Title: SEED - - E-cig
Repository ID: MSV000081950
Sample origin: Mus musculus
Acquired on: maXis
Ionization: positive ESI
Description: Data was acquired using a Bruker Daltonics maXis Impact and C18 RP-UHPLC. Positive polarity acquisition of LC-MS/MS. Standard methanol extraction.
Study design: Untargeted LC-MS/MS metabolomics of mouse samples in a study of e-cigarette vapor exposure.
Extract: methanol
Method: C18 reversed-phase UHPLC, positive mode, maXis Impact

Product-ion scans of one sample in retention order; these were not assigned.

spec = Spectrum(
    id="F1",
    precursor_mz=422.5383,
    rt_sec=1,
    peaks=[(98.975,10),(112.990,19),(131.000,100),(149.010,45),(167.023,9),(269.930,6),(331.948,6),(371.960,8),(393.968,8),(413.976,6)]
)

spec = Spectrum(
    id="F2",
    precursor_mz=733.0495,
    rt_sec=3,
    peaks=[(115.035,15),(130.999,21),(149.011,10),(377.012,10),(602.021,4),(622.028,47),(623.033,6),(640.999,4),(644.010,100),(645.020,12)]
)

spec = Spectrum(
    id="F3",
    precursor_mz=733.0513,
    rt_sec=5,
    peaks=[(115.035,13),(130.998,13),(149.010,13),(377.017,14),(386.021,5),(602.021,8),(622.029,46),(623.027,7),(644.011,100),(645.014,10)]
)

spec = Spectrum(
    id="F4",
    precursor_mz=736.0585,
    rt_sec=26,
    peaks=[(115.036,12),(622.030,5),(644.011,100),(645.012,14)]
)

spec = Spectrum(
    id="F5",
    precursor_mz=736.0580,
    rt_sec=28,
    peaks=[(115.034,11),(130.999,2),(377.023,2),(622.034,6),(623.038,3),(644.012,100),(645.015,9),(646.025,3)]
)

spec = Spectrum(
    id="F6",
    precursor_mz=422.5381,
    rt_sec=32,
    peaks=[(86.973,10),(100.991,10),(112.989,15),(131.000,100),(149.012,46),(228.976,11)]
)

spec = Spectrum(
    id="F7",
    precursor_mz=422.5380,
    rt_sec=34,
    peaks=[(112.991,20),(131.000,100),(132.003,12),(149.011,46),(228.974,11),(413.978,12)]
)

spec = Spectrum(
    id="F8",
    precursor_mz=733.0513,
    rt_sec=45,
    peaks=[(115.035,12),(131.001,12),(149.009,6),(377.016,8),(602.016,4),(622.030,26),(623.035,5),(644.010,100),(645.015,9)]
)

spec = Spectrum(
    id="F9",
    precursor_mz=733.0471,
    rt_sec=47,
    peaks=[(115.035,10),(131.000,14),(149.010,9),(377.017,22),(386.017,3),(602.022,4),(622.026,33),(623.033,4),(644.012,100),(645.016,10)]
)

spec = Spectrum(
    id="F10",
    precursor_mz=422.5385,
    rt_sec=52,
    peaks=[(98.973,17),(100.990,10),(130.999,100),(149.009,62),(151.009,9),(167.021,14),(331.949,11),(393.969,15),(413.976,9),(415.966,9)]
)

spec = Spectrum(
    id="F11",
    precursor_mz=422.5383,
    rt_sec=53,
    peaks=[(98.976,10),(100.990,6),(112.991,11),(130.999,100),(132.003,9),(149.010,55),(167.022,13),(289.946,9),(393.967,12),(413.977,8)]
)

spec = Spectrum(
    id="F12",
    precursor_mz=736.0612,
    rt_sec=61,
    peaks=[(115.035,7),(130.999,10),(149.011,6),(377.016,13),(622.031,27),(623.028,7),(641.005,4),(644.010,100),(645.014,12),(646.009,4)]
)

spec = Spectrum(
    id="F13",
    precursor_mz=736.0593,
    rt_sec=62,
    peaks=[(115.034,11),(131.000,16),(149.010,7),(223.049,3),(377.017,18),(622.029,33),(623.027,4),(644.011,100),(645.013,17),(646.008,3)]
)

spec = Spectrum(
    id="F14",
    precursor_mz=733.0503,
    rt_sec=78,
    peaks=[(115.034,11),(131.000,9),(149.010,13),(377.018,24),(602.023,5),(622.027,42),(623.019,4),(644.009,100),(645.014,9)]
)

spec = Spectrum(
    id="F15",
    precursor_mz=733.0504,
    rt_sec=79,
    peaks=[(115.035,10),(130.999,25),(149.010,16),(377.017,19),(602.021,5),(622.027,47),(623.031,9),(644.011,100),(645.016,11)]
)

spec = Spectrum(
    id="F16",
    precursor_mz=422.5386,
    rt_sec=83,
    peaks=[(82.979,8),(98.973,19),(112.990,21),(130.999,100),(149.009,60),(167.019,10),(331.950,7),(351.962,11),(393.972,10),(415.970,14)]
)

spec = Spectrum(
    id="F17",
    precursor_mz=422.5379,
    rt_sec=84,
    peaks=[(98.974,11),(112.989,15),(131.000,100),(149.010,48),(167.022,9),(269.936,7),(331.952,8),(373.961,8),(393.974,6),(413.969,8)]
)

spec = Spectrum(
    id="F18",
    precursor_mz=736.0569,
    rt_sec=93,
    peaks=[(115.035,11),(130.999,10),(149.009,13),(167.020,2),(377.015,12),(602.036,5),(622.028,38),(623.028,5),(644.011,100),(645.012,14)]
)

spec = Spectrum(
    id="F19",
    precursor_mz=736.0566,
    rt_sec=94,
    peaks=[(115.035,14),(131.000,21),(149.011,6),(377.017,20),(602.017,8),(622.029,36),(623.035,5),(644.009,100),(645.014,17),(646.018,4)]
)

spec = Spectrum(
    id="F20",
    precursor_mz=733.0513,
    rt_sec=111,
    peaks=[(115.033,11),(131.000,19),(149.009,20),(377.019,21),(397.033,4),(602.026,7),(622.027,52),(623.033,11),(644.011,100),(645.014,11)]
)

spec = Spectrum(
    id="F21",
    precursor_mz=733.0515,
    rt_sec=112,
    peaks=[(115.034,19),(131.000,32),(149.011,6),(377.015,26),(602.021,6),(622.030,55),(623.030,13),(644.012,100),(645.012,10)]
)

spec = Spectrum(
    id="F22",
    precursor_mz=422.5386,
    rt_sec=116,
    peaks=[(98.973,9),(100.988,10),(112.989,19),(131.000,100),(149.010,57),(167.021,7),(331.950,6),(377.022,6),(393.969,13),(415.970,8)]
)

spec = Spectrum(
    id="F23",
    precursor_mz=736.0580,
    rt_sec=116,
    peaks=[(112.989,3),(115.035,11),(131.000,10),(149.012,3),(377.015,13),(602.023,3),(622.030,34),(623.028,5),(644.010,100),(645.013,16)]
)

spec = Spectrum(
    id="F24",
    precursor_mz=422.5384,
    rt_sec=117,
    peaks=[(98.977,9),(112.991,11),(131.000,100),(149.010,52),(289.938,6),(290.928,7),(331.953,8),(377.020,5),(393.969,16),(413.975,6)]
)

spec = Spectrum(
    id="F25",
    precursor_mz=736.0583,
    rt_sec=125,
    peaks=[(115.035,12),(130.998,13),(149.010,10),(377.014,15),(602.025,6),(622.029,43),(623.038,7),(644.010,100),(645.015,15),(646.011,3)]
)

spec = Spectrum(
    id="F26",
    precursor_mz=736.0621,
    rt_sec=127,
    peaks=[(115.036,5),(130.999,8),(149.011,6),(377.018,9),(386.021,3),(602.024,3),(622.028,30),(623.041,4),(644.011,100),(645.014,12)]
)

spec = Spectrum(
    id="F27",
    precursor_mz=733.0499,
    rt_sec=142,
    peaks=[(112.990,3),(115.034,18),(131.001,26),(149.009,13),(377.017,25),(602.021,8),(622.030,68),(623.041,8),(644.011,100),(645.016,13)]
)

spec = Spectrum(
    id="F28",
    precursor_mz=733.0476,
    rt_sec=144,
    peaks=[(115.035,10),(131.000,30),(149.012,17),(167.022,4),(377.014,23),(602.020,7),(622.028,59),(623.031,7),(644.010,100),(645.017,10)]
)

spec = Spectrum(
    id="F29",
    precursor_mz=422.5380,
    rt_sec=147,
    peaks=[(58.961,6),(98.974,8),(112.988,10),(131.000,100),(149.011,59),(167.023,8),(377.013,5),(393.967,13),(413.972,5),(415.971,7)]
)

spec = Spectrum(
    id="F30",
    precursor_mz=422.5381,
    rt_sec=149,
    peaks=[(98.973,11),(112.990,11),(130.999,100),(149.010,51),(167.021,13),(333.947,12),(373.964,8),(377.020,7),(393.971,15),(415.971,10)]
)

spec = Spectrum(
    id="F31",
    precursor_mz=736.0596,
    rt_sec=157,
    peaks=[(115.036,12),(131.000,18),(149.011,10),(377.014,19),(602.029,4),(603.027,4),(622.026,46),(623.033,6),(644.010,100),(645.020,16)]
)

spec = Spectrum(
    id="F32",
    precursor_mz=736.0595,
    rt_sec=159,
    peaks=[(115.036,17),(131.000,28),(149.011,12),(377.015,24),(602.021,8),(622.029,47),(623.029,7),(624.039,4),(644.011,100),(645.008,17)]
)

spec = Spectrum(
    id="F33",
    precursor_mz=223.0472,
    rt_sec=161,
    peaks=[(125.013,100),(126.017,8),(127.011,16),(129.069,7),(131.000,7),(151.030,6),(154.076,10),(165.007,11),(179.060,12),(207.054,8)]
)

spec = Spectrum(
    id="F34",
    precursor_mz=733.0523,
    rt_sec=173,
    peaks=[(112.990,6),(115.035,16),(130.999,42),(149.010,16),(377.016,31),(602.022,16),(622.028,74),(623.030,11),(644.010,100),(645.017,18)]
)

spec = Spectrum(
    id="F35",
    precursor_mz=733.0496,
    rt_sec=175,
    peaks=[(115.034,11),(131.001,24),(149.009,8),(377.016,27),(386.018,3),(602.017,6),(622.031,58),(623.029,6),(644.011,100),(645.013,9)]
)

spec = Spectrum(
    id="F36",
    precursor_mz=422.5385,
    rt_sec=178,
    peaks=[(100.989,6),(112.990,16),(131.000,100),(149.011,49),(167.025,7),(289.940,5),(331.955,6),(333.949,5),(393.973,7),(413.983,8)]
)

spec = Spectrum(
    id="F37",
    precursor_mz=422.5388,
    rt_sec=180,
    peaks=[(98.974,16),(100.991,9),(112.988,14),(131.000,100),(132.002,9),(149.011,48),(151.008,7),(167.019,9),(393.964,13),(413.978,8)]
)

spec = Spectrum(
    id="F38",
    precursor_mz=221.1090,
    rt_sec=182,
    peaks=[(90.035,8),(100.020,8),(105.068,9),(121.086,9),(131.001,11),(147.090,14),(148.094,8),(164.050,30),(165.056,7),(221.109,100)]
)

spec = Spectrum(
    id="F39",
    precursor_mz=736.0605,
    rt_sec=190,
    peaks=[(115.035,11),(131.000,29),(149.010,12),(167.020,3),(377.015,23),(602.025,7),(622.027,53),(623.030,8),(644.012,100),(645.014,13)]
)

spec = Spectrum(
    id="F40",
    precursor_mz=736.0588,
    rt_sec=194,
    peaks=[(112.990,5),(115.032,13),(130.999,19),(149.010,10),(377.016,23),(602.021,10),(622.030,68),(623.036,7),(644.010,100),(645.015,10)]
)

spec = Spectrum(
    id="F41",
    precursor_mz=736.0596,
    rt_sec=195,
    peaks=[(115.035,15),(131.000,18),(149.010,11),(377.014,16),(602.031,5),(622.030,48),(623.026,7),(643.854,4),(644.011,100),(645.016,25)]
)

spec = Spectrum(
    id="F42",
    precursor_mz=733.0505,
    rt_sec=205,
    peaks=[(115.034,16),(131.000,22),(149.010,14),(377.017,26),(602.021,12),(622.027,49),(623.024,5),(644.010,100),(645.014,7)]
)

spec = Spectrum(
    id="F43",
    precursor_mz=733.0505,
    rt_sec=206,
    peaks=[(115.032,10),(131.000,32),(149.011,15),(169.020,5),(377.010,18),(602.020,8),(622.027,77),(623.030,10),(644.011,100),(645.013,9)]
)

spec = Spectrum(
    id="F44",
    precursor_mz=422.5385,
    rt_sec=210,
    peaks=[(98.974,8),(112.989,17),(131.000,100),(149.011,46),(167.020,22),(289.945,7),(331.951,10),(393.965,13),(413.981,8),(415.971,12)]
)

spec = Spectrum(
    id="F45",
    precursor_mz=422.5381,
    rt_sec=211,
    peaks=[(58.962,5),(98.972,10),(112.989,13),(131.000,100),(149.011,41),(167.021,9),(289.943,5),(353.954,5),(393.969,9),(413.975,7)]
)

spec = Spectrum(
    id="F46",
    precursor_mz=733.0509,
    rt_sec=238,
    peaks=[(115.034,8),(130.999,28),(149.009,14),(377.016,32),(386.026,6),(602.024,13),(622.030,59),(623.031,10),(644.013,100),(645.007,8)]
)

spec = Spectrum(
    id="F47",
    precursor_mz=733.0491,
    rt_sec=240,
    peaks=[(100.989,5),(115.035,15),(131.000,22),(149.008,15),(377.017,23),(602.016,8),(622.029,58),(623.039,5),(644.010,100),(645.011,9)]
)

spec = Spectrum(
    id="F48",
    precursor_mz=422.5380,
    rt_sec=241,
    peaks=[(58.961,8),(98.973,7),(112.990,13),(131.000,100),(149.009,44),(167.017,9),(331.951,7),(373.959,6),(393.970,9),(413.976,8)]
)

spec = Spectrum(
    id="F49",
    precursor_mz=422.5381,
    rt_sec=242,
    peaks=[(58.961,7),(82.979,7),(98.974,13),(112.989,19),(131.000,100),(149.010,44),(167.024,10),(331.952,11),(351.960,8),(393.973,9)]
)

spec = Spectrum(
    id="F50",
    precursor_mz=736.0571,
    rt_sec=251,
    peaks=[(115.035,7),(130.998,22),(377.016,23),(602.020,4),(622.030,44),(623.038,7),(644.010,100),(645.014,17)]
)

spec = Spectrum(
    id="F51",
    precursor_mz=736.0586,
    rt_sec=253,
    peaks=[(115.035,12),(130.999,25),(149.010,8),(377.013,22),(622.026,43),(623.034,7),(644.012,100),(645.008,13)]
)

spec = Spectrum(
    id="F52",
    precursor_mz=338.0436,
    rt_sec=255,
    peaks=[(131.000,97),(149.010,59),(151.005,100),(152.021,4),(167.022,10),(169.016,30),(244.993,17),(263.003,13)]
)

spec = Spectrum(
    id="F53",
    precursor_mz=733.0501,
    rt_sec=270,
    peaks=[(112.989,6),(130.999,41),(149.011,18),(377.013,28),(622.030,75),(623.033,10),(641.008,7),(644.010,100),(645.010,7)]
)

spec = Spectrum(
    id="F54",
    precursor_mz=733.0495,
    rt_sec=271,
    peaks=[(115.036,16),(131.001,21),(149.012,19),(151.006,5),(377.017,26),(602.020,11),(622.027,71),(623.029,10),(644.011,100),(645.013,9)]
)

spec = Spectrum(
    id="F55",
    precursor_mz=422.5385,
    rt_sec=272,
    peaks=[(98.974,6),(112.989,18),(131.000,100),(132.003,7),(149.011,37),(351.958,6),(353.949,5),(393.969,14),(413.972,15),(415.964,5)]
)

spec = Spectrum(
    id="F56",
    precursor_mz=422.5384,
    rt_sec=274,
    peaks=[(98.975,11),(112.991,19),(116.985,9),(131.000,100),(149.011,67),(167.021,9),(245.934,6),(331.950,7),(393.971,18),(415.972,8)]
)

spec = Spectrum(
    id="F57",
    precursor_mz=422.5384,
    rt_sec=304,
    peaks=[(98.974,12),(112.989,13),(131.000,100),(149.009,40),(151.005,6),(167.022,9),(311.943,6),(331.958,8),(393.968,9),(413.971,9)]
)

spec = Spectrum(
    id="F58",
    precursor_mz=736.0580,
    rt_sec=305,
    peaks=[(115.034,5),(130.999,19),(149.010,10),(377.014,10),(602.020,6),(622.027,40),(644.009,100),(645.009,16)]
)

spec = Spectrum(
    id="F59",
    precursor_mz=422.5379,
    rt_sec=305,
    peaks=[(98.973,10),(112.989,15),(130.999,100),(149.011,39),(167.019,14),(274.936,7),(331.949,7),(377.016,7),(393.970,14),(413.978,5)]
)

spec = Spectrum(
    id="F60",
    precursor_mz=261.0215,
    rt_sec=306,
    peaks=[(82.979,3),(98.974,4),(100.990,4),(112.990,11),(130.999,100),(149.010,58),(150.017,3),(166.977,8),(167.021,13),(184.989,5)]
)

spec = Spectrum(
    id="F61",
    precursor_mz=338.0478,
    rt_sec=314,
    peaks=[(112.989,5),(131.000,82),(149.010,37),(151.006,100),(167.023,9),(169.016,25),(244.994,8),(263.003,13)]
)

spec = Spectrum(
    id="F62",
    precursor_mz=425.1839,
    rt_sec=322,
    peaks=[(98.974,11),(112.989,24),(130.999,100),(149.011,58),(167.022,11),(295.086,6),(321.132,7),(377.016,6),(393.966,9),(413.975,10)]
)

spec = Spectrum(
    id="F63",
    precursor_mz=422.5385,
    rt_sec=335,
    peaks=[(82.981,6),(112.989,18),(130.999,100),(149.009,52),(167.022,12),(329.960,6),(373.968,5),(393.971,13),(413.979,5),(415.967,5)]
)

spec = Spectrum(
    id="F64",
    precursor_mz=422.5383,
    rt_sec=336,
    peaks=[(82.980,7),(98.975,6),(100.986,6),(112.988,8),(130.999,100),(149.011,35),(167.021,7),(393.968,7),(413.974,7),(415.972,8)]
)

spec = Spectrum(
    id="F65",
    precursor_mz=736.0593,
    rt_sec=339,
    peaks=[(115.036,11),(130.998,9),(149.009,5),(377.014,11),(622.029,23),(623.041,5),(644.010,100),(645.012,12),(646.021,7)]
)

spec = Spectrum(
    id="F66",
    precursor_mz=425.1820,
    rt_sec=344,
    peaks=[(98.974,10),(112.992,13),(131.001,100),(149.009,57),(167.020,10),(269.937,8),(312.945,9),(393.973,18),(395.964,9),(413.982,10)]
)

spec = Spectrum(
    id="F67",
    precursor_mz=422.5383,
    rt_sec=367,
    peaks=[(82.979,12),(98.973,10),(112.989,17),(131.000,100),(132.004,12),(149.009,54),(167.021,14),(245.932,11),(393.968,16),(415.969,12)]
)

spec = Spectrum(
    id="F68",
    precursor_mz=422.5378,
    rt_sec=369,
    peaks=[(98.973,15),(112.988,12),(131.000,100),(149.011,56),(167.021,9),(267.943,7),(331.953,16),(393.969,9),(413.973,7),(415.972,10)]
)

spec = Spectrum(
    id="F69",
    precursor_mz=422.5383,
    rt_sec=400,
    peaks=[(58.961,10),(98.973,14),(112.988,21),(130.999,100),(149.009,85),(167.020,22),(319.991,10),(351.954,15),(393.969,16),(415.974,18)]
)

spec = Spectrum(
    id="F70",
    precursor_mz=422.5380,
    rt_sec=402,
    peaks=[(98.974,10),(112.990,12),(131.000,100),(134.991,8),(149.010,71),(150.014,8),(167.021,10),(353.956,7),(377.011,10),(393.977,9)]
)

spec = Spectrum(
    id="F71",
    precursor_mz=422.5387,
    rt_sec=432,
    peaks=[(112.987,15),(130.999,100),(149.012,60),(166.978,10),(167.022,15),(413.967,10)]
)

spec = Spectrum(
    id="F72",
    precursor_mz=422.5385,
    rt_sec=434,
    peaks=[(98.973,18),(112.989,17),(131.000,100),(149.011,42),(167.019,8),(377.015,8),(415.969,8)]
)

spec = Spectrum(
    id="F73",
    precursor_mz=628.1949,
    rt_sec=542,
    peaks=[(223.061,50),(225.046,13),(266.996,19),(281.053,26),(285.007,29),(299.059,37),(355.070,100),(356.072,31),(357.062,25),(371.104,20)]
)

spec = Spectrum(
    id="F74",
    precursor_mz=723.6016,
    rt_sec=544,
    peaks=[(723.602,100)]
)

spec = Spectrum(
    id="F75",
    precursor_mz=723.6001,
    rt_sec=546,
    peaks=[(551.516,2),(723.601,100)]
)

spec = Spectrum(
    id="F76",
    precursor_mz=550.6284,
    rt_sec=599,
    peaks=[(190.904,4),(550.628,100)]
)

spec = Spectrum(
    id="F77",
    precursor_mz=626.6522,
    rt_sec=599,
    peaks=[(190.899,18),(284.809,5),(394.971,5),(413.976,5),(477.992,6),(478.992,8),(541.006,12),(623.032,100),(624.033,68),(625.041,12)]
)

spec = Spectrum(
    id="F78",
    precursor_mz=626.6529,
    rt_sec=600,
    peaks=[(190.900,9),(284.811,4),(476.995,4),(478.993,9),(541.007,18),(542.006,9),(559.023,5),(623.032,100),(624.034,61),(625.037,10)]
)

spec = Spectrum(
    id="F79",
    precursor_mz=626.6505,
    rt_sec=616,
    peaks=[(190.900,17),(456.990,5),(478.992,6),(541.011,11),(542.010,10),(559.022,7),(622.029,6),(623.032,100),(624.031,77),(625.032,9)]
)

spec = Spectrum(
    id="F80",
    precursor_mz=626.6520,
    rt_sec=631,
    peaks=[(190.900,12),(456.986,5),(476.993,6),(477.987,5),(541.007,10),(542.011,6),(622.035,5),(623.031,100),(624.034,80),(625.033,12)]
)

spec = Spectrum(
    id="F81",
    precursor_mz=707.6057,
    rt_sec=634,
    peaks=[(190.900,6),(705.600,2),(707.608,100)]
)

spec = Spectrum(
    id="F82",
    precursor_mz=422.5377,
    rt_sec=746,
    peaks=[(98.973,14),(112.989,23),(131.000,100),(132.007,9),(149.009,64),(167.021,13),(393.970,10),(413.970,11)]
)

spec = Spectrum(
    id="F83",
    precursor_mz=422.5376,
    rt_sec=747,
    peaks=[(98.974,8),(112.990,16),(131.000,100),(132.004,11),(149.011,53),(167.021,15),(219.874,11),(291.928,11),(297.992,9),(393.972,14)]
)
